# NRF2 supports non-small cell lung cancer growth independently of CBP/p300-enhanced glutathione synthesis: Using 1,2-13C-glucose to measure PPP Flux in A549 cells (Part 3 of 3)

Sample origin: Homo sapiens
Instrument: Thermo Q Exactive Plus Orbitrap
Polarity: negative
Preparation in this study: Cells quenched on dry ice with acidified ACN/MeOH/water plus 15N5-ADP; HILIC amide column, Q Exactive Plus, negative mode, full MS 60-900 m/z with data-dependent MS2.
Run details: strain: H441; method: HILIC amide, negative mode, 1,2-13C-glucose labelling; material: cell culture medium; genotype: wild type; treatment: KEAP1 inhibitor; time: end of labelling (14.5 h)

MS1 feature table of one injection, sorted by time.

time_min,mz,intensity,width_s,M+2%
2.16,132.867,8.2e5,2,-
2.16,103.972,7.3e5,2,-
2.16,137.891,6.3e5,6,-
2.16,160.935,5.6e5,2,-
2.16,174.963,5.4e5,2,41
2.16,248.846,4.8e5,7,-
2.16,220.970,4.6e5,9,-
2.16,222.968,2.7e5,10,-
2.16,105.969,2.6e5,2,-
2.16,238.913,2.2e5,3,-
2.16,173.828,2.0e5,14,-
2.16,254.938,1.9e5,9,-
2.16,150.886,1.7e5,3,-
2.16,323.020,1.1e5,3,-
2.16,166.050,9.2e4,3,-
2.16,210.842,8.8e4,3,-
2.16,339.200,8.8e4,24,-
2.16,161.935,8.6e4,1,-
2.16,220.799,8.2e4,2,-
2.16,262.784,8.1e4,2,-
2.16,194.955,7.7e4,4,-
2.17,371.105,3.8e5,3,39
2.17,164.839,2.6e5,3,-
2.17,156.042,2.2e5,3,-
2.17,85.998,2.1e5,35,-
2.17,137.985,1.8e5,3,-
2.17,129.018,1.7e5,4,-
2.17,129.990,1.5e5,10,-
2.17,197.957,1.5e5,7,-
2.17,280.938,1.4e5,5,-
2.17,173.967,1.3e5,3,-
2.17,253.942,1.2e5,9,-
2.17,159.844,1.2e5,3,-
2.17,192.033,1.1e5,5,-
2.17,159.029,1.1e5,3,-
2.17,173.045,1.1e5,10,-
2.17,273.038,1.0e5,3,-
2.17,277.978,1.0e5,2,-
2.17,197.807,1.0e5,2,-
2.17,284.775,1.0e5,3,-
2.17,328.062,9.8e4,2,-
2.17,134.945,8.9e4,3,-
2.17,121.051,8.4e4,7,-
2.17,442.142,8.0e4,9,-
2.17,164.022,7.9e4,2,-
2.17,314.083,7.6e4,3,-
2.17,276.978,4.5e5,10,-
2.17,175.000,3.5e5,12,-
2.17,398.104,3.2e5,3,-
2.17,159.904,3.1e5,2,-
2.17,300.067,2.4e5,3,-
2.17,243.027,1.9e5,10,-
2.17,242.103,1.2e5,3,-
2.17,219.054,1.2e5,3,-
2.17,469.142,1.0e5,2,-
2.17,158.039,1.0e5,2,-
2.17,268.801,9.7e4,4,-
2.17,295.085,9.2e4,5,-
2.17,216.027,8.4e4,3,-
2.17,127.025,7.9e4,3,-
2.17,235.072,7.8e4,4,-
2.17,406.987,7.4e4,1,-
2.17,359.084,7.3e4,2,-
2.17,208.072,7.3e4,4,-
2.18,310.036,8.3e5,2,-
2.18,119.946,7.3e5,7,-
2.18,217.020,4.9e5,4,-
2.18,275.036,3.8e5,6,-
2.18,121.943,2.8e5,7,-
2.18,271.041,2.7e5,3,-
2.18,301.051,2.6e5,4,-
2.18,192.911,2.4e5,3,-
2.18,258.046,2.3e5,2,-
2.18,241.030,2.0e5,11,-
2.18,245.034,2.0e5,3,-
2.18,126.904,1.9e5,36,-
2.18,116.933,1.8e5,2,-
2.18,323.107,1.8e5,1,-
2.18,96.968,1.8e5,12,-
2.18,181.061,1.7e5,2,-
2.18,251.067,1.7e5,2,-
2.18,273.057,1.7e5,4,-
2.18,243.046,1.6e5,11,-
2.18,186.924,1.6e5,2,-
2.18,169.876,1.6e5,1,-
2.18,277.096,1.4e5,2,-
2.18,275.981,1.4e5,2,-
2.18,400.101,1.3e5,2,-
2.18,201.036,1.2e5,2,-
2.18,187.060,1.2e5,5,-
2.18,172.829,1.1e5,2,-
2.18,265.038,1.1e5,2,-
2.18,199.000,9.6e4,2,-
2.18,329.153,9.0e4,5,-
2.18,329.064,8.7e4,3,-
2.18,362.980,8.6e4,3,-
2.18,241.050,8.3e4,2,-
2.18,186.077,7.9e4,4,-
2.18,264.781,7.5e4,3,-
2.18,98.060,7.3e4,2,-
